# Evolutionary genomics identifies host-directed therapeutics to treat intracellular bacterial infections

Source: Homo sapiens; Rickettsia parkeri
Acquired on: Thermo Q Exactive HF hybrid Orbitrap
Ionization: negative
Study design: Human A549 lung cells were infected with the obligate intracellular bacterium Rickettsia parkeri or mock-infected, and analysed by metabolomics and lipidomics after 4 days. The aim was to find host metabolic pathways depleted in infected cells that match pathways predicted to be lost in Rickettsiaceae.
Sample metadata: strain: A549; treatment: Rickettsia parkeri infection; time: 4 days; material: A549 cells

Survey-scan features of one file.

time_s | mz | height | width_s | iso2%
223 | 955.4935 | 2.5e5 | 4 | -
224 | 1149.6910 | 8.1e5 | 3 | 23
225 | 423.3270 | 3.5e5 | 3 | -
225 | 690.4728 | 3.1e5 | 3 | -
225 | 676.4564 | 1.9e5 | 3 | -
225 | 638.4411 | 2.2e5 | 3 | -
225 | 624.4255 | 2.2e5 | 2 | -
225 | 506.3606 | 6.5e5 | 3 | -
225 | 424.3795 | 2.9e5 | 3 | -
225 | 559.3471 | 2.9e5 | 23 | -
226 | 799.4758 | 2.4e5 | 7 | -
226 | 792.5771 | 2.1e5 | 7 | -
226 | 373.3113 | 2.0e5 | 4 | -
226 | 804.5781 | 2.0e5 | 7 | -
227 | 806.5930 | 2.8e5 | 4 | -
227 | 401.3272 | 2.7e5 | 4 | -
227 | 923.5076 | 2.6e5 | 4 | -
227 | 885.4915 | 2.5e5 | 4 | -
227 | 411.3269 | 2.1e5 | 3 | -
227 | 664.4570 | 1.0e6 | 4 | -
227 | 981.5107 | 2.5e5 | 5 | -
227 | 902.4811 | 2.2e5 | 4 | -
227 | 295.2276 | 1.9e5 | 27 | -
228 | 826.5245 | 2.4e5 | 3 | -
228 | 297.2797 | 1.1e6 | 3 | -
228 | 650.4412 | 6.7e5 | 4 | -
228 | 1026.1980 | 4.7e5 | 3 | -
228 | 818.5952 | 2.6e5 | 6 | -
228 | 729.2850 | 5.2e5 | 3 | -
228 | 446.3488 | 2.3e5 | 8 | -
229 | 536.3724 | 1.6e6 | 3 | 6
229 | 779.4720 | 9.7e5 | 3 | 9
229 | 618.2712 | 5.1e5 | 3 | -
229 | 301.7914 | 4.7e5 | 2 | -
229 | 899.5065 | 1.5e6 | 5 | -
229 | 825.4914 | 3.1e5 | 8 | -
229 | 764.5250 | 2.6e5 | 4 | -
229 | 449.2496 | 2.5e5 | 4 | -
229 | 1340.7688 | 2.3e5 | 3 | -
229 | 921.4892 | 2.1e5 | 4 | -
230 | 829.4896 | 6.9e5 | 6 | -
230 | 879.5048 | 2.9e5 | 5 | -
230 | 325.3111 | 2.8e5 | 8 | -
230 | 802.5249 | 2.6e5 | 4 | -
230 | 644.3916 | 1.9e5 | 4 | -
231 | 705.5200 | 6.8e5 | 3 | -
231 | 771.2953 | 6.0e5 | 3 | -
231 | 691.5044 | 5.0e5 | 3 | -
231 | 745.2802 | 4.2e5 | 3 | -
231 | 593.4066 | 1.7e6 | 3 | 11
231 | 610.3967 | 1.2e6 | 3 | 12
231 | 690.4727 | 6.0e5 | 4 | -
231 | 708.3001 | 5.0e5 | 3 | -
231 | 323.2954 | 4.8e5 | 4 | -
231 | 676.4566 | 4.1e5 | 4 | -
232 | 583.3776 | 1.0e6 | 3 | 34
232 | 590.4069 | 5.7e5 | 3 | -
232 | 717.2490 | 3.0e5 | 2 | -
232 | 1137.6906 | 4.0e5 | 3 | -
232 | 495.4422 | 2.3e5 | 5 | -
232 | 409.3686 | 2.3e5 | 12 | -
232 | 488.3779 | 5.8e5 | 3 | -
232 | 397.3321 | 4.8e5 | 12 | -
232 | 887.4936 | 3.2e5 | 5 | -
232 | 802.3092 | 2.7e5 | 3 | -
232 | 780.5400 | 2.0e5 | 2 | -
233 | 704.4520 | 9.5e5 | 6 | -
233 | 949.5222 | 7.1e5 | 3 | -
233 | 893.5343 | 2.5e5 | 3 | -
233 | 729.1790 | 2.4e5 | 2 | -
233 | 792.5773 | 2.2e5 | 3 | -
233 | 1031.5263 | 1.9e5 | 4 | -
233 | 935.5078 | 1.9e5 | 3 | -
234 | 726.2659 | 1.1e6 | 6 | -
234 | 518.3523 | 8.4e5 | 3 | -
234 | 544.2805 | 2.8e5 | 10 | -
234 | 755.4872 | 2.0e5 | 4 | -
234 | 649.3742 | 1.9e5 | 4 | -
234 | 675.3905 | 1.0e6 | 35 | -
234 | 1169.7172 | 3.1e5 | 3 | -
234 | 794.5925 | 2.6e5 | 2 | -
234 | 266.1511 | 2.2e5 | 6 | -
234 | 606.3245 | 2.1e5 | 3 | -
235 | 325.1842 | 1.0e6 | 7 | -
235 | 633.3435 | 8.6e5 | 35 | 16
235 | 731.4865 | 5.6e5 | 6 | -
235 | 588.4042 | 5.5e5 | 4 | -
235 | 925.5225 | 5.5e5 | 4 | -
235 | 562.2246 | 4.5e5 | 3 | -
235 | 459.3269 | 4.5e5 | 7 | -
235 | 369.2408 | 3.3e5 | 4 | -
235 | 677.3914 | 2.3e5 | 4 | -
235 | 617.3658 | 2.1e5 | 6 | -
235 | 691.4563 | 7.5e5 | 4 | -
235 | 901.5480 | 3.3e5 | 5 | -
235 | 312.1719 | 2.0e5 | 5 | -
235 | 232.9242 | 2.0e5 | 3 | -
236 | 625.4154 | 5.6e5 | 3 | -
236 | 818.5934 | 4.8e5 | 5 | -
236 | 804.5781 | 3.0e5 | 4 | -
236 | 905.5209 | 2.7e5 | 5 | -
236 | 646.3116 | 2.4e5 | 2 | -
236 | 594.4509 | 1.8e5 | 4 | -
236 | 717.5199 | 1.3e6 | 3 | 11
236 | 641.4105 | 7.1e5 | 4 | -
236 | 732.4897 | 2.9e5 | 7 | -
236 | 740.5247 | 2.8e5 | 4 | -
236 | 851.5072 | 2.3e5 | 8 | -
236 | 799.5260 | 2.2e5 | 3 | -
236 | 622.4456 | 2.0e5 | 3 | -
237 | 465.4312 | 5.2e5 | 4 | -
237 | 738.5102 | 1.9e5 | 5 | -
238 | 806.5544 | 4.1e5 | 4 | -
238 | 708.4831 | 3.5e5 | 3 | -
238 | 425.3639 | 2.6e5 | 4 | -
238 | 693.4720 | 1.1e6 | 3 | 17
238 | 820.6088 | 7.5e5 | 3 | 18
238 | 349.3112 | 4.1e5 | 3 | -
238 | 568.3492 | 3.5e5 | 3 | -
238 | 792.5408 | 2.5e5 | 4 | -
238 | 913.5099 | 1.9e5 | 4 | -
238 | 754.5042 | 1.8e5 | 12 | -
239 | 1040.2140 | 5.1e5 | 3 | -
239 | 806.5932 | 4.4e5 | 3 | -
239 | 857.5152 | 4.4e5 | 9 | -
239 | 833.5110 | 6.1e5 | 7 | -
239 | 834.5880 | 5.8e5 | 3 | -
239 | 504.3734 | 3.2e5 | 3 | -
239 | 820.5712 | 3.1e5 | 3 | -
239 | 1167.7023 | 2.9e5 | 4 | -
239 | 861.4919 | 2.7e5 | 3 | -
239 | 957.5096 | 2.4e5 | 2 | -
239 | 878.4813 | 1.8e5 | 4 | -
240 | 875.5060 | 5.8e5 | 3 | -
240 | 1516.8374 | 3.0e5 | 3 | -
240 | 471.3691 | 2.1e5 | 3 | -
240 | 787.9275 | 1.9e5 | 3 | -
240 | 624.4618 | 7.8e5 | 4 | -
240 | 610.4458 | 5.6e5 | 4 | -
240 | 919.5560 | 2.8e5 | 4 | -
241 | 800.5101 | 1.9e5 | 2 | -
241 | 781.5046 | 5.4e5 | 7 | -
241 | 767.4879 | 5.0e5 | 4 | -
241 | 492.3826 | 3.3e5 | 4 | -
241 | 772.5128 | 2.6e5 | 8 | -
241 | 717.2489 | 2.0e5 | 2 | -
242 | 730.4679 | 1.6e6 | 10 | -
242 | 301.7925 | 5.7e5 | 7 | -
242 | 903.5648 | 5.2e5 | 3 | -
242 | 780.4830 | 3.1e5 | 4 | -
242 | 714.5126 | 2.0e5 | 8 | -
242 | 434.3383 | 2.0e5 | 31 | -
242 | 393.2955 | 1.9e5 | 6 | -
242 | 520.3772 | 1.7e6 | 4 | -
242 | 757.5047 | 8.0e5 | 7 | -
242 | 802.3092 | 6.4e5 | 3 | -
242 | 397.3685 | 3.3e5 | 9 | -
242 | 807.5601 | 2.5e5 | 2 | -
242 | 801.4901 | 2.0e5 | 3 | -
242 | 438.3950 | 1.9e5 | 3 | -
243 | 726.2660 | 8.7e5 | 3 | -
243 | 706.9004 | 3.8e5 | 3 | -
243 | 717.5238 | 3.5e5 | 4 | -
243 | 1436.7873 | 3.0e5 | 3 | -
243 | 904.4968 | 2.4e5 | 5 | -
243 | 901.5217 | 1.4e6 | 5 | -
243 | 716.5248 | 4.4e5 | 4 | -
243 | 735.5026 | 4.4e5 | 7 | -
243 | 1355.2862 | 3.8e5 | 3 | -
243 | 473.2824 | 2.4e5 | 12 | -
243 | 832.5710 | 2.3e5 | 9 | -
243 | 521.3811 | 7.2e5 | 3 | -
243 | 1540.0093 | 6.3e5 | 3 | 59
243 | 226.0538 | 4.2e5 | 29 | -
243 | 888.5114 | 3.3e5 | 5 | -
243 | 233.1542 | 3.2e5 | 18 | -
243 | 983.5263 | 2.9e5 | 6 | -
243 | 969.5086 | 2.3e5 | 3 | -
244 | 344.1353 | 5.6e5 | 36 | -
244 | 1590.0258 | 4.0e5 | 4 | -
244 | 497.3844 | 2.7e5 | 3 | -
244 | 339.3265 | 1.9e5 | 12 | -
244 | 722.3156 | 4.5e5 | 4 | -
244 | 917.4918 | 1.8e5 | 4 | -
245 | 919.4445 | 3.7e5 | 4 | -
245 | 1253.7464 | 2.9e5 | 2 | -
245 | 766.5401 | 2.8e5 | 5 | -
245 | 616.3535 | 1.9e5 | 7 | -
245 | 639.5209 | 1.9e5 | 15 | -
245 | 1566.0267 | 8.8e5 | 3 | 52
245 | 465.3253 | 4.3e5 | 6 | -
245 | 887.5068 | 4.2e5 | 5 | -
245 | 316.1039 | 2.8e5 | 6 | -
245 | 785.3117 | 2.7e5 | 2 | -
245 | 522.3928 | 2.3e5 | 5 | -
245 | 570.3469 | 2.1e5 | 8 | -
246 | 1233.7091 | 7.1e5 | 4 | 34
246 | 658.4006 | 3.4e5 | 6 | -
246 | 705.5678 | 2.1e5 | 4 | -
246 | 505.3971 | 2.0e5 | 2 | -
